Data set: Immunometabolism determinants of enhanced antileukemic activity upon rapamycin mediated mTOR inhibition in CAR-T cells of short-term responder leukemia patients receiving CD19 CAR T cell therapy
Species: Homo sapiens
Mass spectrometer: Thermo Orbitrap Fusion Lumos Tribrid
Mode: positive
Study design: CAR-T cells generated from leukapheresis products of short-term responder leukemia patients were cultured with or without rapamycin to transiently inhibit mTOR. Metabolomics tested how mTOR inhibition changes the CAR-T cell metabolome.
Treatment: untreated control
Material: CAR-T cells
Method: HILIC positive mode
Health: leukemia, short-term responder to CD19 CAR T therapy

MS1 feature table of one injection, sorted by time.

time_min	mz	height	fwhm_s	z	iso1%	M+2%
1.70	281.1747	1.2e5	8	-	-	-
1.70	179.1180	2.6e5	227	-	-	-
1.71	107.0855	2.0e5	79	-	-	-
1.71	281.0511	1.2e5	9	-	-	-
1.72	416.2856	2.5e5	5	-	-	-
1.72	97.0396	2.2e5	4	-	-	-
1.72	107.0604	1.4e5	57	-	-	-
1.72	562.3790	1.2e5	4	-	-	-
1.73	258.2064	1.9e5	23	-	-	-
1.75	339.2894	1.1e6	13	1	26	-
1.75	337.2738	1.8e5	12	-	-	-
1.75	139.0502	1.2e5	56	-	-	-
1.75	275.2776	1.2e5	12	-	-	-
1.75	247.9806	1.2e5	2	-	-	-
1.75	141.0910	1.1e5	51	-	-	-
1.76	460.3118	2.3e5	4	-	-	-
1.77	289.0072	3.1e5	5	-	-	-
1.77	314.2175	1.4e5	4	-	-	-
1.78	251.9750	1.6e5	6	-	-	-
1.78	378.2122	1.2e5	58	-	-	-
1.81	184.1082	1.2e5	30	-	-	-
1.82	125.1071	1.4e6	2	-	-	-
1.82	81.0447	7.3e5	10	-	-	-
1.82	144.9753	3.1e5	6	-	-	-
1.82	235.9131	2.5e5	10	-	-	-
1.82	135.0804	2.5e5	10	-	-	-
1.82	89.0709	1.9e5	5	-	-	-
1.82	504.3376	1.5e5	6	-	-	-
1.83	144.9757	3.2e5	8	-	-	-
1.83	198.1852	2.7e5	7	-	-	-
1.83	299.1490	2.6e5	6	-	-	-
1.83	358.2436	2.3e5	4	-	-	-
1.83	266.1730	2.2e5	6	-	-	-
1.83	321.1310	1.7e5	6	-	-	-
1.83	212.1491	1.7e5	5	-	-	-
1.83	726.5411	1.3e5	25	-	-	-
1.83	254.1751	1.3e5	18	-	-	-
1.84	100.0757	6.8e5	16	-	-	-
1.84	168.1230	5.6e5	5	-	-	-
1.84	89.0597	4.0e5	6	-	-	-
1.84	217.1048	3.9e5	8	-	-	-
1.84	394.1553	3.6e5	5	1	27	-
1.84	701.5591	2.7e5	29	-	-	-
1.84	180.1748	1.6e5	6	-	-	-
1.84	133.0859	1.5e5	10	-	-	-
1.84	181.0335	1.3e5	6	-	-	-
1.85	173.0784	6.3e5	5	-	-	-
1.86	105.9535	5.8e5	15	-	-	-
1.86	144.9888	4.1e5	11	-	-	-
1.86	146.9871	1.9e5	6	-	-	-
1.86	774.5988	1.3e5	9	-	-	-
1.86	792.5530	1.2e5	5	-	-	-
1.87	79.0416	1.6e5	35	-	-	-
1.87	227.0095	1.5e5	10	-	-	-
1.88	80.0494	1.2e6	5	1	7	-
1.88	121.9662	1.1e6	3	-	-	-
1.88	124.0522	7.3e5	4	-	-	-
1.88	119.0603	4.3e5	4	-	-	-
1.89	647.4587	7.5e5	66	1	46	12
1.89	675.5433	3.4e5	76	1	47	-
1.89	208.9986	2.4e5	94	-	-	-
1.89	165.9829	2.2e5	47	-	-	-
1.89	254.0242	1.6e5	35	-	-	-
1.89	731.6065	1.5e5	28	-	-	-
1.90	96.0444	2.7e5	7	-	-	-
1.90	402.2699	2.2e5	6	-	-	-
1.90	689.5592	1.7e5	22	-	-	-
1.91	239.1491	8.8e5	7	1	15	-
1.91	254.0180	3.5e5	199	-	-	-
1.91	256.1755	2.6e5	8	-	-	-
1.91	261.1310	1.3e5	7	-	-	-
1.92	125.0709	3.5e5	60	-	-	-
1.93	200.2010	1.3e5	5	-	-	-
1.94	628.1947	2.0e5	134	-	-	-
1.96	446.2962	1.4e5	7	-	-	-
1.96	100.1121	1.3e5	47	-	-	-
1.96	97.0760	5.7e5	10	-	-	-
1.96	280.1907	1.2e5	22	-	-	-
1.97	81.0447	7.0e5	5	-	-	-
1.97	102.1313	4.1e5	23	-	-	-
1.97	244.2637	1.2e5	50	-	-	-
1.98	453.3688	1.7e5	6	-	-	-
1.98	570.4573	1.4e5	45	-	-	-
2.00	121.9661	1.2e6	7	-	-	-
2.00	100.0756	7.2e5	3	-	-	-
2.00	212.1645	4.9e5	8	1	18	-
2.00	300.2019	4.9e5	6	-	-	-
2.00	283.1753	3.6e5	7	-	-	-
2.00	102.1231	1.5e5	4	-	-	-
2.00	126.9719	1.5e5	9	-	-	-
2.00	396.9790	1.4e5	12	-	-	-
2.00	246.2429	1.2e5	39	-	-	-
2.01	230.1752	3.6e5	9	-	-	-
2.01	321.3153	1.3e5	18	-	-	-
2.02	810.6808	7.6e5	5	1	47	26
2.02	792.6701	2.5e5	6	1	73	-
2.02	104.0706	1.2e5	5	-	-	-
2.03	630.6185	2.6e5	6	-	-	-
2.05	102.1314	4.4e5	13	-	-	-
2.05	254.2478	1.9e5	8	-	-	-
